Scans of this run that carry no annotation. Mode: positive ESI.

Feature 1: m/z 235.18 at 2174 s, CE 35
85.91;1000 86.95;53 205.93;32

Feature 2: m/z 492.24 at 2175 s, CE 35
227.04;61 438.99;190 455.84;21 456.83;1000 457.82;47 458.17;21 473.73;20 474.76;385 475.77;24

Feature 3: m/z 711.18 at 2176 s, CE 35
317.08;1000 318.08;149 385.09;22 462.92;752 463.96;162 547.03;32 547.83;23 553.32;20 564.93;132 565.93;39

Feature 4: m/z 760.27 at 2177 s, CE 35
273.00;192 285.05;235 297.01;118 339.05;171 351.08;271 369.04;813 386.96;981 404.91;1000 434.92;117 513.07;131

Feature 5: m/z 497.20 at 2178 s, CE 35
249.05;42 271.00;49 393.14;25 411.13;97 435.12;32 453.12;1000 454.13;217

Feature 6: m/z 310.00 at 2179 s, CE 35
176.91;191 201.87;138 203.87;271 243.98;300 245.00;133 245.99;631 247.01;164 267.89;539 280.96;114 281.95;1000

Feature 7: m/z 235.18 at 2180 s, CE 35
85.96;1000 86.96;57

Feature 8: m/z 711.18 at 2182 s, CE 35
317.02;1000 318.01;139 462.87;781 463.91;161 546.83;30 547.07;32 553.35;80 553.98;33 564.93;158 692.97;45

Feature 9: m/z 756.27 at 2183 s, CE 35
279.08;133 311.04;625 323.02;1000 325.05;225 340.87;950 341.83;116 588.80;317 720.76;927 721.61;91 722.00;147

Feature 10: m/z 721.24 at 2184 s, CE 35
279.05;137 291.01;172 311.08;493 323.00;1000 325.05;238 340.96;387 561.54;109 689.05;108 701.84;114 702.97;191

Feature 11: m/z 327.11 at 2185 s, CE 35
176.92;1000 309.00;29

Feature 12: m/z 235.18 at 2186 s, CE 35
85.95;1000 86.96;60

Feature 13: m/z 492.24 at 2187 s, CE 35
175.05;51 191.03;31 209.10;193 226.97;161 438.81;185 439.11;195 455.87;35 456.86;1000 473.06;35 474.78;324

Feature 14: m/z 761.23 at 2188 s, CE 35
543.17;325 544.13;117 585.13;219 629.09;1000 630.07;375 699.05;132 699.27;120 717.16;757 718.04;233 743.02;567

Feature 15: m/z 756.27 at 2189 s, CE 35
279.04;139 291.00;111 311.04;584 323.04;670 325.08;208 340.88;914 588.74;406 720.79;1000 721.89;151 722.16;160

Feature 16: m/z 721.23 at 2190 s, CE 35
279.02;189 311.02;491 323.00;1000 341.00;361 588.81;200 589.07;176 688.98;270 689.22;341 690.18;125 703.02;188

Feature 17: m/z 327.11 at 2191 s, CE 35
176.92;1000 309.04;32

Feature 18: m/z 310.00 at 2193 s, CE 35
177.01;295 203.81;252 243.96;340 244.99;171 245.92;598 246.94;228 267.86;702 280.92;138 281.91;1000 282.87;139

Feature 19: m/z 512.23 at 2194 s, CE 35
300.95;36 349.10;49 459.03;94 467.09;35 469.19;34 477.06;1000 492.93;56 493.12;53 493.98;86 494.74;595

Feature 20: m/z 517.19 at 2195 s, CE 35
279.05;72 341.10;1000 342.09;153 383.07;117 383.27;111 455.14;912 456.17;225 457.12;84 486.01;97 499.14;205

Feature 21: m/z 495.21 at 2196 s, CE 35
301.04;157 332.96;300 413.06;86 451.10;142 452.09;52 453.19;159 458.32;44 459.07;147 476.01;91 477.07;1000

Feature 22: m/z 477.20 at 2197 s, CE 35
191.00;562 208.95;535 283.05;1000 301.09;877 329.10;314 423.10;410 440.91;427 441.11;445 458.97;726 459.17;664

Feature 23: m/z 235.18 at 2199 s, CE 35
85.96;1000 86.95;56

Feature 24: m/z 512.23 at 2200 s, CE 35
301.16;24 319.05;32 459.02;25 477.01;1000 479.77;20 479.97;33 494.75;578

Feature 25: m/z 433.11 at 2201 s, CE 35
287.00;1000 287.99;166

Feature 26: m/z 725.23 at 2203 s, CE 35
286.95;315 329.04;62 396.98;96 414.99;91 433.03;1000 433.99;36 475.00;40 560.74;48 561.04;89 578.99;637

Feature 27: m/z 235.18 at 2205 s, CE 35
85.90;1000 86.92;43

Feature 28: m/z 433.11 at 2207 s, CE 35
287.00;1000 287.97;129

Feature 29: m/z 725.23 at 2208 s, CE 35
287.00;291 329.01;44 353.11;26 397.07;88 414.98;72 432.94;1000 433.96;29 560.94;44 579.00;587 579.99;39

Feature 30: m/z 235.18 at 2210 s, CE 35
85.96;1000 86.97;40

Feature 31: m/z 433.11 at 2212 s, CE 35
286.99;1000 287.96;124

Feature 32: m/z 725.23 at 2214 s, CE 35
287.04;288 329.05;69 397.03;105 415.06;82 432.92;1000 434.00;43 474.95;48 542.95;49 560.88;67 578.96;788

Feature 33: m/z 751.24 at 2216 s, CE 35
321.14;167 341.09;509 353.01;1000 355.10;623 365.08;194 370.91;397 395.14;119 571.00;213 588.94;475 618.95;207

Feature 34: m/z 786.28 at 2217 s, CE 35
341.16;544 353.09;539 355.10;571 370.89;564 570.84;176 588.96;354 618.85;361 619.11;357 750.79;1000 751.83;307

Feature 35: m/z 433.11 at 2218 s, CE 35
286.95;1000 287.96;130

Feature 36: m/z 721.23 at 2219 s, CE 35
250.98;92 251.17;88 279.09;124 291.05;239 311.10;568 323.06;1000 324.94;81 340.92;387 588.97;73 702.93;73

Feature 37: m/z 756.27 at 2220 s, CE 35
279.10;182 311.09;845 323.05;829 324.10;123 325.03;135 340.96;1000 588.70;210 589.02;195 720.77;665 721.75;128

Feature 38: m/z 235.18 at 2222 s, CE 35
85.91;1000 86.90;61 194.89;21

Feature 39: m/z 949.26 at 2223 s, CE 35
286.93;145 339.00;69 578.02;65 624.88;1000 786.75;245 787.02;249 801.73;52 801.97;64 890.15;51 929.25;58

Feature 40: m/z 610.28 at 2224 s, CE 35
365.07;68 365.27;63 368.09;63 397.20;481 398.19;117 448.14;415 449.09;99 462.96;1000 463.91;266 577.22;73

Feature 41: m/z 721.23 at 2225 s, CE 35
251.09;98 279.01;113 291.02;246 311.05;501 323.04;1000 325.05;112 340.90;563 443.00;60 702.06;58 703.06;79

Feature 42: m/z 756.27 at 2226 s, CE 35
279.03;164 311.09;751 323.05;765 340.50;183 340.94;1000 588.64;236 588.85;264 589.09;180 720.72;577 721.82;224

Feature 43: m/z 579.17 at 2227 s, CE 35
286.99;77 432.94;1000 433.96;81

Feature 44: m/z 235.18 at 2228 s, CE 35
85.95;1000 86.97;49

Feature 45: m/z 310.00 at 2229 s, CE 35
203.94;229 243.99;294 245.01;203 245.99;632 246.96;190 267.84;620 279.04;116 280.95;139 281.90;1000 282.84;130

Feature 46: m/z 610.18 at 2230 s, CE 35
194.99;50 317.00;63 397.18;282 398.21;88 448.15;271 449.14;51 462.96;1000 463.96;215 576.92;42 577.22;55

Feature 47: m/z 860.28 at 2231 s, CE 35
264.94;371 330.09;304 368.92;186 383.09;518 400.97;1000 418.70;280 418.93;256 840.06;358 840.39;255 841.16;272

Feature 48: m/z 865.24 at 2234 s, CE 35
403.08;45 446.91;22 447.07;25 645.15;357 646.10;151 689.06;1000 690.15;314 821.10;311 822.11;118

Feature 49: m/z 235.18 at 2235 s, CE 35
85.94;1000 86.90;63

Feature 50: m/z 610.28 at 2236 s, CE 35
195.00;164 365.10;134 368.08;115 397.14;919 398.14;264 448.17;1000 449.14;257 462.91;423 463.91;131 577.15;211

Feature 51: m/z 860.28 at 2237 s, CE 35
264.88;454 315.02;193 330.05;267 331.10;83 351.02;106 368.96;220 382.93;234 383.17;338 400.96;1000 418.75;367

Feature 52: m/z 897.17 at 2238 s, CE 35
358.91;251 374.95;217 416.88;186 460.89;272 478.86;1000 479.87;182 635.00;264 684.90;518 720.76;179 779.16;530

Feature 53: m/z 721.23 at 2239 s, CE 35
291.07;133 311.10;432 323.01;593 523.01;159 540.90;223 557.17;172 559.06;1000 588.91;147 687.15;140 703.03;142

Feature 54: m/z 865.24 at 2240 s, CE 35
403.04;31 446.83;21 447.03;26 645.14;345 646.12;120 689.06;1000 690.14;290 821.14;388 822.12;113

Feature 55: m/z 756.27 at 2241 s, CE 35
311.01;259 323.05;275 325.10;195 541.07;161 558.92;1000 559.92;131 588.92;296 720.81;867 721.65;163 721.98;148

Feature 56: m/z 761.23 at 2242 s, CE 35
675.18;116 676.17;43 699.01;55 699.26;55 713.14;60 717.14;1000 718.15;360 719.04;64 743.06;344 744.06;117

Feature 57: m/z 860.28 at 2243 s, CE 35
264.92;472 314.98;150 330.11;351 351.19;141 368.89;164 369.13;216 383.10;387 400.97;1000 402.07;96 418.66;300

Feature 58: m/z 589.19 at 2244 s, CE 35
291.08;58 311.06;300 323.10;433 325.06;194 505.04;69 522.99;198 541.00;331 559.02;1000 560.05;65 571.01;67

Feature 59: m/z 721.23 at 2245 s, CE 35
311.09;255 323.09;498 325.10;168 335.00;88 345.00;89 346.98;87 523.04;151 540.96;219 559.04;1000 588.96;118

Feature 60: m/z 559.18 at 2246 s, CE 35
311.06;1000 323.05;320 334.97;236 335.17;228 353.05;260 401.04;410 419.08;240 505.03;243 523.01;781 541.00;905

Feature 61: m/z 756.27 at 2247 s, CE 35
311.04;257 323.08;245 325.12;203 522.98;174 541.03;226 558.98;1000 588.74;206 588.99;258 720.91;976 721.85;204

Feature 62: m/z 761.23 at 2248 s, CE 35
675.15;83 698.98;54 699.19;62 699.35;63 713.07;60 717.14;1000 718.15;325 719.20;58 743.06;445 744.10;114

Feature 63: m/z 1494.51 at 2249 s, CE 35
523.01;39 540.53;22 540.96;90 559.00;187 588.87;38 589.09;34 720.28;38 720.88;170 755.86;1000

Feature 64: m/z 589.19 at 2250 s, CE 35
311.08;295 323.09;512 324.13;76 325.09;179 401.11;80 505.01;90 522.98;185 541.04;223 559.04;1000 560.01;133

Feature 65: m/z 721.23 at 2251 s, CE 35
311.08;364 323.04;538 325.08;166 335.11;108 377.04;103 523.07;212 541.09;260 559.00;1000 588.82;113 589.05;133

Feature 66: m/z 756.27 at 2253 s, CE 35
310.99;172 322.98;200 325.09;180 523.03;192 541.04;187 558.93;1000 559.99;181 588.87;278 720.82;835 721.87;223

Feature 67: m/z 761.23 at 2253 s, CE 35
403.08;53 675.01;97 675.22;118 698.90;52 699.18;99 717.14;1000 718.14;354 743.07;531 743.92;121 744.23;150

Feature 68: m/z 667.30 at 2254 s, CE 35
452.18;58 510.13;1000 511.13;275 617.07;51 631.14;233 632.08;73 634.11;41 635.14;306 636.11;118 649.10;59

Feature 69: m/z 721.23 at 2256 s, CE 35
310.94;253 311.17;275 323.04;498 325.11;146 335.13;136 522.97;188 523.17;188 541.03;321 558.93;1000 588.90;131

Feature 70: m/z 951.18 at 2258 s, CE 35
486.97;1000

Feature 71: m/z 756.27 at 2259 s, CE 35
311.04;240 323.04;257 523.04;138 541.05;218 559.00;1000 588.70;214 588.98;255 720.84;939 721.79;138 721.99;139

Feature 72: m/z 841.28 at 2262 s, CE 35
286.99;1000 432.96;934 594.82;22 633.02;39 695.00;35 794.73;40 795.08;26 795.64;21 796.05;24

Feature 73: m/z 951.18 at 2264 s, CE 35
487.04;1000

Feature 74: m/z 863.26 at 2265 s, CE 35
431.05;172 432.14;45 717.13;1000 718.13;361 719.20;83

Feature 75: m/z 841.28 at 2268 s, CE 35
287.00;1000 432.95;999

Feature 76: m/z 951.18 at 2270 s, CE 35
487.00;1000 487.96;27 716.81;26 717.13;25

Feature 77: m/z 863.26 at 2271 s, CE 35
431.11;225 432.09;40 487.00;21 717.14;1000 718.09;362 719.11;79

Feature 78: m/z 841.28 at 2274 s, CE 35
286.96;939 432.91;1000 694.97;27

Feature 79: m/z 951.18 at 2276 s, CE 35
487.01;1000

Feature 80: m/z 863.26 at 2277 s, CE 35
431.13;224 432.11;50 717.10;1000 718.09;346 719.12;78

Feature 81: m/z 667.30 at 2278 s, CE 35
452.17;92 478.04;39 510.01;1000 511.13;248 631.14;390 632.13;109 635.13;450 636.14;170 649.00;65 650.16;57

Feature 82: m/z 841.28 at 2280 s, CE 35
287.00;1000 432.95;807 694.98;39

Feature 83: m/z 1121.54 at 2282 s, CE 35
453.18;53 471.14;74 633.11;44 988.84;33 994.42;75 994.66;74 1037.61;49 1065.56;1000 1105.43;210 1105.66;210

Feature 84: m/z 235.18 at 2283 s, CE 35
85.91;1000 86.91;72

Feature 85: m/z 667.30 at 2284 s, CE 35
452.13;97 496.04;55 510.14;1000 511.15;272 631.15;316 632.07;127 635.14;734 636.15;240 647.84;57 648.09;79

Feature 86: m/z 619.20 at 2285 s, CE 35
341.03;557 353.06;1000 355.13;432 364.95;98 370.86;384 431.10;125 552.85;135 553.11;134 570.99;298 588.97;812

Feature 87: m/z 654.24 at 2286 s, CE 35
341.09;184 353.05;258 355.09;231 370.83;252 552.90;65 570.78;121 588.93;436 589.86;63 618.88;1000 619.80;123

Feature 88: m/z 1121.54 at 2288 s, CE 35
863.28;21 863.46;29 994.37;48 994.63;66 1037.53;46 1065.55;1000 1095.53;46 1105.54;257

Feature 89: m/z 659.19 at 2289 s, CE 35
439.14;105 483.17;209 573.01;121 573.22;142 574.13;65 597.15;180 615.12;1000 616.12;309 641.10;962 642.09;293

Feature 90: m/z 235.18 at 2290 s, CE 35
85.99;1000 87.00;53

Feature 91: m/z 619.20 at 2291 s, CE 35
321.18;138 341.05;601 353.06;1000 355.10;506 370.84;452 431.14;124 553.00;172 570.99;275 589.05;832 601.05;131

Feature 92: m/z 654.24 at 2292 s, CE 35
341.04;254 353.03;226 355.11;231 370.87;281 570.83;129 571.12;95 588.99;390 618.11;76 618.87;1000 619.79;125

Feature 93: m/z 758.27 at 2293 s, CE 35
311.07;42 311.36;23 323.04;36 400.06;305 401.11;27 710.01;47 721.05;22 739.97;1000 740.97;195

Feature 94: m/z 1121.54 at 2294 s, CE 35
453.13;29 471.10;43 632.84;37 633.12;34 863.30;43 994.45;73 1037.52;31 1065.53;1000 1095.69;40 1105.63;248

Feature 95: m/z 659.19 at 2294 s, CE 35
411.04;74 483.19;113 573.12;170 596.90;87 597.14;141 615.01;989 615.20;1000 616.13;292 641.06;764 642.06;206

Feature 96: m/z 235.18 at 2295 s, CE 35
85.96;1000 86.91;61 215.21;27

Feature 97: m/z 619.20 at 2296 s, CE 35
341.09;618 353.05;1000 355.14;451 365.06;105 370.78;342 534.99;94 553.00;181 571.00;215 589.04;619 601.06;161

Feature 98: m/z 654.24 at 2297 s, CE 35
341.03;161 353.06;189 355.06;188 370.89;232 464.83;70 465.03;75 553.09;67 570.94;102 588.93;328 618.87;1000

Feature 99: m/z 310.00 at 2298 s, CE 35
203.91;208 243.97;275 245.00;218 246.00;701 246.96;171 267.86;490 280.80;109 281.02;110 281.87;1000 282.89;158

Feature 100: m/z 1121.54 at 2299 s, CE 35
863.43;40 994.55;95 1037.58;56 1065.51;1000 1095.58;30 1105.61;262

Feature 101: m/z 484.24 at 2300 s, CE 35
162.83;89 302.68;38 302.93;34 320.83;489 338.77;1000 339.75;54 441.92;381 442.88;88 443.83;108 473.65;33

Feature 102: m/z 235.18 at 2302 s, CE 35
85.96;1000 86.96;68 215.03;39

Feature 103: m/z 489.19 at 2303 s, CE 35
200.91;26 313.08;1000 314.08;126 361.08;24 377.01;35 471.07;22

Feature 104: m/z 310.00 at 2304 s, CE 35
201.92;113 203.87;241 243.99;364 245.01;230 246.00;701 246.98;176 267.91;706 280.98;120 281.92;1000 282.95;120

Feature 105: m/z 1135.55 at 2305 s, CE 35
453.14;726 471.09;983 615.19;369 629.10;451 632.92;635 650.94;266 796.87;358 797.17;315 826.88;312 988.91;1000

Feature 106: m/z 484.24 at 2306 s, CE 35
144.89;37 162.91;95 302.80;30 320.74;508 321.62;32 321.95;38 338.78;1000 339.62;40 339.85;44 441.90;41

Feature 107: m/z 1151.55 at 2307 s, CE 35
453.15;415 470.74;142 471.16;593 615.14;298 633.01;417 650.96;193 826.83;144 835.18;132 988.97;1000 989.99;156

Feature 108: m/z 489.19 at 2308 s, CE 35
200.95;23 313.05;1000 314.08;131 377.09;40

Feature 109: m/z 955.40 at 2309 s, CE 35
313.13;66 489.09;1000 719.35;22 719.94;56 720.17;27 720.63;34

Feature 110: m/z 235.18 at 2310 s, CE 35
85.96;1000 86.95;51

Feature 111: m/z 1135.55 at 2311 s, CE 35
453.14;654 471.17;822 615.20;391 629.07;172 632.89;371 633.12;356 791.13;156 797.02;207 826.65;160 989.00;1000

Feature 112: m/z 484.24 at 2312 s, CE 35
144.81;31 162.80;87 302.61;39 320.79;620 321.77;50 338.74;1000 339.61;51 339.89;68 356.03;47 441.89;65

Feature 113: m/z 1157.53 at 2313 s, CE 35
415.08;121 427.09;107 445.14;297 488.83;89 489.05;123 507.09;1000 508.09;146 673.33;390 674.36;171 1011.37;212

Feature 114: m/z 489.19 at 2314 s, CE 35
200.97;25 313.09;1000 314.09;142 361.02;28 377.09;34

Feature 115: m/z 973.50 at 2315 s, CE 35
453.11;612 471.14;717 611.00;290 611.17;241 629.01;458 629.30;294 634.96;254 646.61;312 646.93;470 826.96;1000

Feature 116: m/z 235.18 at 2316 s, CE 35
85.95;1000 86.99;40

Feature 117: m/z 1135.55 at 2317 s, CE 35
453.21;849 471.13;1000 615.18;354 629.09;327 632.84;407 633.17;390 650.86;254 796.93;400 826.99;260 988.92;782

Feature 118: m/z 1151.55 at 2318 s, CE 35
453.12;415 471.08;790 615.18;366 633.16;367 673.19;342 810.33;417 970.99;351 989.07;1000 990.00;403 1098.85;469

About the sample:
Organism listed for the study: Lotus japonicus
Acquired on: LTQ-FT (Thermo Fisher Scientific)
This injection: organism: Lotus japonicus; tissue: stem; ecotype: B-129
Dataset: Metabolic profiling of flavonoids in Lotus japonicus
Repository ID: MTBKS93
